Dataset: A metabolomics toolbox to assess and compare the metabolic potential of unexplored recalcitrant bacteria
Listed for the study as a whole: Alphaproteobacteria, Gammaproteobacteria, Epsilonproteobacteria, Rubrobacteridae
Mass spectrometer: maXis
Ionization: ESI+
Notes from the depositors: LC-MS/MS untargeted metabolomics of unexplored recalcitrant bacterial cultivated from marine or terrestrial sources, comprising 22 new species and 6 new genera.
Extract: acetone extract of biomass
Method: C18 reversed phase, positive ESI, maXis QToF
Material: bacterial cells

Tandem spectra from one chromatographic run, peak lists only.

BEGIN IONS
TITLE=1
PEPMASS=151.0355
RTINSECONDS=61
66.0188 466
67.0201 59
68.0162 63
68.9819 868
69.9831 111
70.9795 88
82.0136 165
83.0146 33
84.0116 33
86.9924 155
96.9881 145
110.0087 999
111.0102 183
112.0064 160
114.9872 67
128.0192 212
129.0199 31
130.0165 33
END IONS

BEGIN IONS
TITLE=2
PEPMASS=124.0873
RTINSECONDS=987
108.0444 187
122.0962 231
124.0873 999
END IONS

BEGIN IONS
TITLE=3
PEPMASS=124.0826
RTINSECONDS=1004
80.0495 227
83.0604 158
108.0440 624
122.0968 999
END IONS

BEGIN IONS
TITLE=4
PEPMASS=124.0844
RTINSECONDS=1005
80.0493 66
84.9596 48
108.0445 140
122.0967 220
124.0872 999
END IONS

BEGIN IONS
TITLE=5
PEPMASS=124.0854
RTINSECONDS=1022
83.0604 81
84.9592 53
108.0450 167
122.0967 376
124.0871 999
END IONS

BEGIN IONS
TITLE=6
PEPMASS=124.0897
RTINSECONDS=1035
83.0600 98
84.9591 54
108.0446 100
122.0969 344
124.0871 999
END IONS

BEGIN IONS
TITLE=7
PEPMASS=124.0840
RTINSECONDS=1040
82.0652 48
83.0605 54
108.0445 108
122.0966 330
124.0870 999
END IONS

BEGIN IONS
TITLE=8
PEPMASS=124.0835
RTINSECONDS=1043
83.0606 78
84.9605 46
108.0445 102
122.0966 269
124.0870 999
END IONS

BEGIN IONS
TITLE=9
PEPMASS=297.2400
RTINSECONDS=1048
74.0963 255
90.9766 228
297.2406 999
END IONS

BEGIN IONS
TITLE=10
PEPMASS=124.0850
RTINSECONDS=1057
80.0490 50
83.0603 76
108.0443 115
122.0966 399
124.0874 999
END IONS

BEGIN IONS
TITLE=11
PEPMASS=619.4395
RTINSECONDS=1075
125.9903 56
212.9161 67
225.9323 95
227.9266 208
228.9112 110
229.9226 111
243.9411 58
245.9386 83
246.9221 70
267.9418 67
619.4401 999
END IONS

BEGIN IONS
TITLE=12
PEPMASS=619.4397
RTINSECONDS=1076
212.9151 113
225.9300 101
227.9269 241
228.9099 116
229.9225 170
245.9379 111
246.9206 83
247.9328 89
248.9181 98
267.9412 88
269.9368 63
619.4384 999
END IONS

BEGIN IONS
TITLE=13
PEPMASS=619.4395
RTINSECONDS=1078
186.9643 73
212.9154 104
225.9308 123
227.9259 175
228.9117 130
229.9218 128
245.9371 86
246.9203 85
247.9331 84
254.9267 83
267.9417 110
619.4393 999
END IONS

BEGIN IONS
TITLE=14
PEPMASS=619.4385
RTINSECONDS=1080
186.9640 78
212.9157 183
225.9307 147
227.9260 267
228.9113 146
229.9225 133
243.9395 121
245.9369 123
246.9205 93
247.9333 83
248.9170 99
267.9417 99
619.4393 999
END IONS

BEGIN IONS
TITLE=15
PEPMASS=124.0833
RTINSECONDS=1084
83.0604 80
108.0445 64
122.0968 367
124.0872 999
END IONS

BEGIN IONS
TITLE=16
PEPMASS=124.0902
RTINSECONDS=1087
83.0606 79
108.0451 61
122.0969 275
124.0872 999
END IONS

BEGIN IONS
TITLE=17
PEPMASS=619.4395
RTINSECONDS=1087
212.9152 107
225.9310 134
226.9144 78
227.9273 200
228.9103 103
229.9218 110
243.9414 87
245.9371 75
246.9216 90
274.9316 70
289.9454 65
619.4399 999
END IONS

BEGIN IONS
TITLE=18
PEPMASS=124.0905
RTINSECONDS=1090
83.0607 58
108.0445 57
122.0965 348
124.0871 999
END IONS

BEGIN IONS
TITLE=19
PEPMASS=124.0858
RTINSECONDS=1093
80.0491 42
83.0604 71
108.0445 92
122.0966 362
124.0870 999
END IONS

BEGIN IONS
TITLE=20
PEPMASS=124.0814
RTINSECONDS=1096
83.0604 152
108.0449 227
122.0964 999
END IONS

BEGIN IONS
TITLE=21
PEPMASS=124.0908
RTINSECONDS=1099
83.0603 53
108.0445 71
122.0962 316
124.0871 999
END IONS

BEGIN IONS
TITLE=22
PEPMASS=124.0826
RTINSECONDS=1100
83.0601 138
108.0444 204
122.0967 999
END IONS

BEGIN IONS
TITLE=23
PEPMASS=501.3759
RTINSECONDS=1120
90.9761 55
226.9515 156
501.3765 999
END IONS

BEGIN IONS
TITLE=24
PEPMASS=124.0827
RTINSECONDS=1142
80.0495 134
83.0596 184
108.0447 124
122.0966 999
END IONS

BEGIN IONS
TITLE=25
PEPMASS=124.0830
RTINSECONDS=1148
83.0602 146
108.0447 97
122.0966 999
END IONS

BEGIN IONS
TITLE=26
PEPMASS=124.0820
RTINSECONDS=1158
82.0651 90
83.0602 145
108.0447 104
122.0966 999
END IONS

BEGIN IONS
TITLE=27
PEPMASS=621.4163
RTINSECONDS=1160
212.9157 561
225.9302 525
227.9260 683
228.9104 561
229.9223 576
245.9361 490
247.9346 335
267.9411 290
269.9362 304
540.0064 272
619.4400 518
621.4143 999
END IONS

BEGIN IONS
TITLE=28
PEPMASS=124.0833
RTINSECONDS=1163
82.0647 37
83.0604 68
108.0444 38
122.0964 430
124.0871 999
END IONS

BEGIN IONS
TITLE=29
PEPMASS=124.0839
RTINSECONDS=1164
82.0646 42
83.0598 62
108.0445 47
122.0966 304
124.0869 999
END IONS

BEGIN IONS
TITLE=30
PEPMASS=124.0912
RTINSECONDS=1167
82.0649 46
83.0605 87
108.0447 57
122.0967 404
124.0872 999
END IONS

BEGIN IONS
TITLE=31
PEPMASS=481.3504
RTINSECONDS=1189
481.3059 259
481.3499 999
481.8063 120
END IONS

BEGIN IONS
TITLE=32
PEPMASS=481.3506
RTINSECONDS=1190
481.3064 177
481.3494 999
481.8051 91
END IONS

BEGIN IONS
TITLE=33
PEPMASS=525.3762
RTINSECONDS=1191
525.3328 111
525.3759 999
525.8345 74
END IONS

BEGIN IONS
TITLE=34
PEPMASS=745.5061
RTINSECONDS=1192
226.9524 32
745.5066 999
END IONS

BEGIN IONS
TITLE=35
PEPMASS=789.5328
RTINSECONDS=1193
90.9770 17
226.9512 30
789.5333 999
END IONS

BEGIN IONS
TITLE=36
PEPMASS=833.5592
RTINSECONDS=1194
833.5596 999
END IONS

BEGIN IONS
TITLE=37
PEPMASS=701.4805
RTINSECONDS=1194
90.9766 65
226.9512 185
294.9390 36
362.9268 44
701.4803 999
END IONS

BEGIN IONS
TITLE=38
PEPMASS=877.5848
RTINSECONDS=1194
226.9527 13
877.5858 999
END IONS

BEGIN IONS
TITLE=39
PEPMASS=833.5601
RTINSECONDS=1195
90.9765 9
833.5598 999
END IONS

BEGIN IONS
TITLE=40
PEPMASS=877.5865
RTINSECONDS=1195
90.9772 9
226.9520 12
595.3314 11
877.5853 999
END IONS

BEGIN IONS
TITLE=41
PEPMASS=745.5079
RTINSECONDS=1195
226.9521 12
745.5074 999
END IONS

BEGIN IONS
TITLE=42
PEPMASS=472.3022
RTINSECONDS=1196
200.9523 17
309.2775 19
472.3008 999
END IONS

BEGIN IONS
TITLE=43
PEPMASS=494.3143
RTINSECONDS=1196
89.0599 9
309.2798 29
494.3136 999
END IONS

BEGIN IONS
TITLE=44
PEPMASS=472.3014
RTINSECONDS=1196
200.9525 16
309.2787 34
472.3005 999
END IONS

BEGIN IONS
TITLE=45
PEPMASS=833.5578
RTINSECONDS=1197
226.9531 9
833.5598 999
END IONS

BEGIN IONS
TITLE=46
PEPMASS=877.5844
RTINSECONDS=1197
90.9772 9
226.9512 10
595.3281 13
667.3492 9
877.5853 999
END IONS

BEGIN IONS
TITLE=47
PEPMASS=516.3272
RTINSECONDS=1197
89.0597 8
309.2783 48
310.2822 12
516.3263 999
END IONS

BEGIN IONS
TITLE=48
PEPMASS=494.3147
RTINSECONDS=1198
309.2779 39
310.2831 8
494.3131 999
END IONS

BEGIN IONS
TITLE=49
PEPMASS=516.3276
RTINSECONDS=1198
309.2797 47
310.2820 13
516.3265 999
END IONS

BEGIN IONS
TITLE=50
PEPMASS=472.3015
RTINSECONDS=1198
200.9525 20
309.2782 36
472.3001 999
END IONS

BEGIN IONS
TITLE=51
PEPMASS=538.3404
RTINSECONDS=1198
265.9619 12
309.2781 56
310.2822 15
538.3394 999
END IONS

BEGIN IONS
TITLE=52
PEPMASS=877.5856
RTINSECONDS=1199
226.9523 17
877.5852 999
END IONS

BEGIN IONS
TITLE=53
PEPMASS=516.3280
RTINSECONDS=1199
226.9512 13
242.9261 10
309.2791 49
310.2823 14
516.3253 999
END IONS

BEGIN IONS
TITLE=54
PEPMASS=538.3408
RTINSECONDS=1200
309.2796 46
310.2818 12
538.3386 999
END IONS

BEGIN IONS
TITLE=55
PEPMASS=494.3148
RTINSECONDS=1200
309.2777 38
310.2823 11
494.3126 999
END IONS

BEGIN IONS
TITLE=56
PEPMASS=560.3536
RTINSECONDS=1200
309.2789 43
494.3122 22
560.3515 999
END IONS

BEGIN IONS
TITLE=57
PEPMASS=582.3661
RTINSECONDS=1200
226.9522 35
242.9273 34
516.3256 38
582.3652 999
END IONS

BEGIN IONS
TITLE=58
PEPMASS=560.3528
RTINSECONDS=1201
309.2795 51
560.3523 999
END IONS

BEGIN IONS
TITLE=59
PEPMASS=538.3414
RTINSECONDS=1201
309.2789 45
310.2822 18
538.3394 999
END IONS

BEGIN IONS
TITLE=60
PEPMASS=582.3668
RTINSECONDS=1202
226.9518 42
242.9258 49
309.2786 47
582.3664 999
END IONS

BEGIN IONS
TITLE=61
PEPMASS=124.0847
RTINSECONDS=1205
82.0648 66
83.0603 67
106.0652 27
122.0964 384
124.0872 999
END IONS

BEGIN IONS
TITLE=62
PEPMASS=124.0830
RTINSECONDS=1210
79.0541 98
82.0651 73
83.0603 118
122.0965 999
END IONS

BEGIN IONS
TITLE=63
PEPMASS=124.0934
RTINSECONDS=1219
79.0539 64
82.0653 95
83.0608 117
122.0966 999
END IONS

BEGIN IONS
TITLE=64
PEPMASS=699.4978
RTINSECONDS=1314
90.9765 178
158.9645 58
226.9521 348
294.9395 79
309.2813 31
362.9270 170
367.3585 37
430.9140 71
699.5033 999
END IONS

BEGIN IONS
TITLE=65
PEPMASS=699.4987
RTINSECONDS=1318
90.9767 160
158.9637 42
226.9519 333
294.9397 48
362.9275 144
367.3584 37
430.9152 76
699.5029 999
END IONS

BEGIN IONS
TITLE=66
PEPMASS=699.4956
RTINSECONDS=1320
90.9767 192
158.9643 70
226.9518 217
294.9399 62
309.2783 30
362.9269 146
430.9131 57
699.5014 999
END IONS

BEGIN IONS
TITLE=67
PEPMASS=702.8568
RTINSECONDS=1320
90.9766 427
158.9644 69
226.9519 999
294.9394 99
362.9269 253
430.9157 51
700.0043 59
700.5054 304
701.0068 161
END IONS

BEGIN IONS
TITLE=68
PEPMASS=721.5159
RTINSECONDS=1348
226.9517 68
721.5151 999
END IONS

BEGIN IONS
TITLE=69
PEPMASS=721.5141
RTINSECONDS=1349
226.9516 40
721.5143 999
END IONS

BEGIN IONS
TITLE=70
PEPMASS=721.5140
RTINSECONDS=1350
226.9507 35
309.2807 37
721.5138 999
END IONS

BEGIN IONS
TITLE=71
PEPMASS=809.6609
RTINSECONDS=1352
90.9764 90
226.9524 105
265.9628 99
401.9369 51
809.6661 999
END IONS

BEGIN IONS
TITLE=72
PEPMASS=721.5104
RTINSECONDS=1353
226.9516 34
721.5151 999
END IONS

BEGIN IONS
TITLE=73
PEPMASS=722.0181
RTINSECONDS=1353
226.9523 35
309.2800 35
722.0175 999
END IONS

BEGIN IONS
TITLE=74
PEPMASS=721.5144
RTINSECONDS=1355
226.9535 27
367.3579 41
721.5154 999
END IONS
